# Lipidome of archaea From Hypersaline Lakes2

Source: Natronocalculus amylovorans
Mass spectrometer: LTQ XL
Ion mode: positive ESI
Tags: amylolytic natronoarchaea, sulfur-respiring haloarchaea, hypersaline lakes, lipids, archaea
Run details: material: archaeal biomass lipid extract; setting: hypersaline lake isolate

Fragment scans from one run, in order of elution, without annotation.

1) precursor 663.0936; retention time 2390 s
ProductMz  Relative intensity
607.053  100
551.101  16
608.106  12

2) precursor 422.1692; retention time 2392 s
ProductMz  Relative intensity
420.170  100
402.960  37
361.057  37
404.990  33
239.120  21
376.196  17
404.056  15
361.943  15
362.907  10
374.911  10

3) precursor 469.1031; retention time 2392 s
ProductMz  Relative intensity
384.026  100
430.834  74
451.056  43
431.886  32
249.023  27
250.987  25
432.915  25
448.806  24
466.985  23
385.075  18

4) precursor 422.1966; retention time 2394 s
ProductMz  Relative intensity
420.062  100
360.979  38
404.980  29
238.986  26
402.921  23
404.067  18
361.970  12
376.037  9
377.421  9
384.885  8

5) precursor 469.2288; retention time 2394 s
ProductMz  Relative intensity
384.050  100
430.913  57
250.921  44
451.060  38
249.060  33
431.879  31
385.014  27
466.967  22
432.913  21
448.925  18

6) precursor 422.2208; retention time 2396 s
ProductMz  Relative intensity
420.022  100
361.005  41
403.360  27
404.286  23
402.372  22
239.005  21
405.127  20
86.081  13
376.038  13
385.040  8

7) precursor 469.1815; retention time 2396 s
ProductMz  Relative intensity
383.949  100
430.889  79
250.913  43
431.975  33
450.988  32
248.903  32
467.048  25
448.944  23
432.816  22
385.081  17

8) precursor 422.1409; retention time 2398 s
ProductMz  Relative intensity
420.064  100
360.952  45
402.898  31
404.898  22
403.846  20
239.038  15
363.036  13
361.937  13
376.062  11
373.992  9

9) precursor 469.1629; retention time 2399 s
ProductMz  Relative intensity
384.006  100
430.860  67
250.886  50
451.013  42
249.092  40
431.850  27
466.972  25
432.908  24
385.104  19
448.861  18

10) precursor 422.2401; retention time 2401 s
ProductMz  Relative intensity
420.016  100
360.994  24
405.066  24
239.073  20
402.945  15
403.946  14
362.929  11
362.083  10
402.260  7
374.868  6

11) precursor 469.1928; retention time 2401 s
ProductMz  Relative intensity
383.944  100
430.877  73
250.991  53
450.980  41
249.012  33
431.903  32
432.784  26
448.916  24
467.024  24
385.059  20

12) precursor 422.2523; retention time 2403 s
ProductMz  Relative intensity
420.026  100
404.901  53
403.057  31
361.035  26
86.092  23
239.144  21
404.073  20
376.091  19
362.961  16
361.912  14
